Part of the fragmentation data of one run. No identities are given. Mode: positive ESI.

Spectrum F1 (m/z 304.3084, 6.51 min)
81.0760 5
91.0595 97
92.0622 6
159.1218 4
164.1130 5
212.2418 100
213.2421 14

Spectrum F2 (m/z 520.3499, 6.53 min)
86.1019 5
104.1120 24
125.0046 7
184.0773 100
185.0808 6
258.1136 3
337.2766 3
502.3291 4

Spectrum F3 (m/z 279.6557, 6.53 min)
79.0602 14
81.0752 12
86.1008 22
93.0731 14
95.0911 30
104.1112 45
105.0758 10
107.0897 19
112.9951 28
125.0054 35
131.0058 19
131.0907 9
133.0679 10
136.9356 22
147.1203 8
149.0182 23
154.9451 20
161.1356 8
162.9506 16
163.0196 8
172.9569 16
180.9628 25
184.0776 100
185.0794 11
190.9646 24
198.9730 23
216.9836 15
228.9807 11

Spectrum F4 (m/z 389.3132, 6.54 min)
95.0909 30
107.0912 25
109.1066 23
119.0903 31
121.1061 22
133.1046 38
135.1219 47
147.1218 37
149.1372 37
151.1156 28
159.1226 21
161.1366 100
163.1168 16
163.1521 19
173.1353 15
175.1520 35
187.1525 18
201.1685 25
203.1471 16
215.1839 33
229.1598 15
235.1729 17
243.2128 16
247.1727 15
289.2195 16
339.2688 14
371.2977 79
372.3022 22

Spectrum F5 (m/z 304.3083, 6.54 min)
58.0751 6
81.0755 5
91.0598 57
92.0631 10
93.0741 8
107.0925 10
109.1056 8
121.1050 10
133.1030 10
135.1196 6
212.2414 100
213.2456 9
304.3040 67

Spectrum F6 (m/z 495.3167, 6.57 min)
86.1023 4
120.0859 4
130.0702 14
131.0766 4
147.1234 3
149.0993 4
184.0758 9
188.1473 45
189.1493 7
205.1050 3
222.1317 100
223.1364 16
250.1249 4
258.1192 6
327.1998 3
333.2482 4
335.2144 49
336.2172 9
347.2365 5
363.2105 3
411.2542 4
493.3142 5
495.3104 40

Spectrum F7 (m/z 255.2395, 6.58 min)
81.0749 10
91.0568 5
93.0754 7
95.0911 5
107.0889 7
121.1053 6
127.0798 6
135.1193 10
253.2208 100

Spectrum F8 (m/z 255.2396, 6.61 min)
81.0738 7
83.0915 9
93.0770 12
95.0557 5
95.0912 8
97.0727 6
97.1054 4
107.0895 15
109.1053 7
121.1033 8
127.0789 7
135.1196 10
139.1198 4
149.1373 7
211.1710 5
253.2192 100

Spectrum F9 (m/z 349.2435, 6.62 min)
81.0759 47
119.0874 46
121.0335 100
123.0507 55
280.2367 71
325.2107 45
329.2054 69

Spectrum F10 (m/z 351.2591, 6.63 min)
121.0297 18
123.0497 13
166.0543 11
311.1917 18
325.2056 23
329.2034 20
349.2394 100

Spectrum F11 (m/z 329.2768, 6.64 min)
79.0596 30
81.0760 67
93.0749 45
95.0910 100
97.0705 14
97.1067 13
105.0745 18
107.0896 27
109.1058 61
111.1215 12
119.0903 23
121.1056 79
123.1210 32
131.0907 17
133.1051 38
135.1216 51
137.1369 16
139.1168 26
145.1044 19
147.1215 40
149.1361 34
151.1184 12
159.1213 18
161.1374 38
173.1337 19
243.2142 23
261.2247 64
279.2351 66

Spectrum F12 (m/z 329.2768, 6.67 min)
67.0612 17
79.0600 19
81.0761 70
91.0591 18
93.0753 44
95.0906 100
97.0702 14
97.1067 12
105.0748 17
107.0907 33
109.1065 67
119.0911 30
121.1056 58
123.1218 28
131.0894 13
133.1063 22
135.1219 39
139.1159 23
145.1060 22
147.1210 22
149.1379 26
155.1103 14
159.1216 15
161.1374 31
173.1252 19
187.1496 12
261.2251 46
279.2348 48

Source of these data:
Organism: Mus musculus
Mass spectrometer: impact
Study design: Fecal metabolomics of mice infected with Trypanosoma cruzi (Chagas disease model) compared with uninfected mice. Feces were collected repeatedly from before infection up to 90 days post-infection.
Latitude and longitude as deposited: 32.84 N, 117.26 W
Method: LC-MS C18 positive ESI, maXis Impact
Health: Chagas disease (infected)
Infection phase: post
Treatment: Trypanosoma cruzi infection (CL+Luc)
Extract: 50% methanol
Time: day 17 post-infection
Material: feces
Accession: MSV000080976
